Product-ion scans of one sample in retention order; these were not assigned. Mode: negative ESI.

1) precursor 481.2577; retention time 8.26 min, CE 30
strong (>30%): 245.042

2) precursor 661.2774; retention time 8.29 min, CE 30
strong (>30%): 152.996 171.007 433.235 661.278

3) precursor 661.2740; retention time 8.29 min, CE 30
strong (>30%): 171.007 152.995 433.238 661.277

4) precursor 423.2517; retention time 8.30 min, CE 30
strong (>30%): 255.233

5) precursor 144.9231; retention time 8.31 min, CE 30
strong (>30%): 100.933

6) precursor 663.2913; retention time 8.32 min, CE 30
strong (>30%): 152.996 171.006

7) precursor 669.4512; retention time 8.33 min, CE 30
strong (>30%): 152.994

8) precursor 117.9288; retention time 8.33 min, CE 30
strong (>30%): 100.926

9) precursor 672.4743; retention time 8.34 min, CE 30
strong (>30%): 256.234 279.239

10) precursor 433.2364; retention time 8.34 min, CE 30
strong (>30%): 152.994

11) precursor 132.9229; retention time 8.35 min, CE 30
strong (>30%): 115.922

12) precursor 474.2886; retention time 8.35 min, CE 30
strong (>30%): 474.286

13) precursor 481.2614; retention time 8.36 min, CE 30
strong (>30%): 245.044
medium (5-30%): 152.995

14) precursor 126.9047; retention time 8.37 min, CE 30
strong (>30%): 126.905

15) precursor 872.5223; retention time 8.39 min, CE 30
strong (>30%): 130.944 100.933

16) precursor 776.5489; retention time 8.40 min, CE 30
strong (>30%): 740.568 776.541

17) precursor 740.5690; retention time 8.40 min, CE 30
strong (>30%): 740.574 209.869

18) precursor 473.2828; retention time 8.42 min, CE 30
strong (>30%): 473.281

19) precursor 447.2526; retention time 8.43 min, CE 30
strong (>30%): 279.233

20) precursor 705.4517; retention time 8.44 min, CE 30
strong (>30%): 277.218

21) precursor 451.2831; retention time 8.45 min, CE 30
strong (>30%): 283.264

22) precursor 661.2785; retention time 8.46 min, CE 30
strong (>30%): 152.995 171.008 661.280 433.235

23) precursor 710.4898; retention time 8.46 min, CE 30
strong (>30%): 279.234 280.237
medium (5-30%): 447.252 278.220

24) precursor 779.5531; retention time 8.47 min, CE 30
strong (>30%): 741.572
medium (5-30%): 264.108

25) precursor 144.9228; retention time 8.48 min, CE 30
strong (>30%): 100.933
medium (5-30%): 112.987

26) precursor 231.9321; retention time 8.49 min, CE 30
strong (>30%): 116.932

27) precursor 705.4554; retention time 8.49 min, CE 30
strong (>30%): 277.218

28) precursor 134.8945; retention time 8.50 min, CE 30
strong (>30%): 108.937

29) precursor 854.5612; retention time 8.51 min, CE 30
strong (>30%): 112.986 740.573

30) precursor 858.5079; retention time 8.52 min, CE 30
strong (>30%): 116.927

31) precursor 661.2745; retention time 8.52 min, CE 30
strong (>30%): 152.995 171.006 661.282 433.239

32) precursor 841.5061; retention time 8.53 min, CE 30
strong (>30%): 841.518 805.478 770.598

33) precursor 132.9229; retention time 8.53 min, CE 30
strong (>30%): 100.933

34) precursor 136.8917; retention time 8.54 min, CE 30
strong (>30%): 133.093

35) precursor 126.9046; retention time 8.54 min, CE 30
strong (>30%): 126.904

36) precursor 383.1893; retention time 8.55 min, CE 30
strong (>30%): 116.928

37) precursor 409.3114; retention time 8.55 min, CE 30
strong (>30%): 409.312

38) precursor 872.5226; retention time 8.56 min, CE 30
strong (>30%): 130.944
medium (5-30%): 100.934

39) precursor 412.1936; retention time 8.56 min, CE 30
strong (>30%): 283.266 101.939

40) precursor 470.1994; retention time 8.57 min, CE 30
strong (>30%): 381.211 425.204

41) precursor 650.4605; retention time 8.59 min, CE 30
strong (>30%): 650.459 366.187
medium (5-30%): 283.265

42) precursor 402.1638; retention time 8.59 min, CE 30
strong (>30%): 119.907

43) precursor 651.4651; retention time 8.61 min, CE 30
strong (>30%): 367.189 651.463 366.188

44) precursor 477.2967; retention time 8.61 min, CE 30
strong (>30%): 309.280

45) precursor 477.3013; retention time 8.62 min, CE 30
strong (>30%): 309.280
medium (5-30%): 156.431

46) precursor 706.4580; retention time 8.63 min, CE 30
strong (>30%): 278.221 277.217
medium (5-30%): 706.457

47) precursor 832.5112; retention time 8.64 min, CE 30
strong (>30%): 832.511
medium (5-30%): 241.015

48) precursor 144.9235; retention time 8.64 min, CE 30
strong (>30%): 100.934

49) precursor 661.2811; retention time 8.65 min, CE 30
strong (>30%): 171.007 433.240 152.996

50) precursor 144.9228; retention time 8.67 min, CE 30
strong (>30%): 100.932

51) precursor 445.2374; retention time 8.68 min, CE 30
strong (>30%): 277.217

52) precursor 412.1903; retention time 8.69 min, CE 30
strong (>30%): 283.261

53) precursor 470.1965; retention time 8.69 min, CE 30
strong (>30%): 337.218

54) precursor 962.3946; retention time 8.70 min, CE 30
strong (>30%): 821.060

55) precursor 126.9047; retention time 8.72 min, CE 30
strong (>30%): 126.905

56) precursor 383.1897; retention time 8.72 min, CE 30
strong (>30%): 116.928 100.932

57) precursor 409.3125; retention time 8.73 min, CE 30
strong (>30%): 409.312

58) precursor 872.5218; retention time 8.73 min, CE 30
strong (>30%): 130.944 100.933
weak (<5%): 641.828

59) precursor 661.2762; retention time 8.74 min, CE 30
strong (>30%): 152.995 171.010 279.236 433.236
medium (5-30%): 661.273

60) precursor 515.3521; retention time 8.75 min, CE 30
strong (>30%): 515.356
medium (5-30%): 353.249 191.055

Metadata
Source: Ipomoea batatas
Instrument: Shimadzu LCMS-9030
Study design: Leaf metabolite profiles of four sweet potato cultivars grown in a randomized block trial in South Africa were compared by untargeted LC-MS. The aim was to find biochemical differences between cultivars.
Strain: Atacama
Extract: 80% methanol
Material: leaves
Method: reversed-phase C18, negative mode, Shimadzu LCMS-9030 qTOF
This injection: number: 3
Title: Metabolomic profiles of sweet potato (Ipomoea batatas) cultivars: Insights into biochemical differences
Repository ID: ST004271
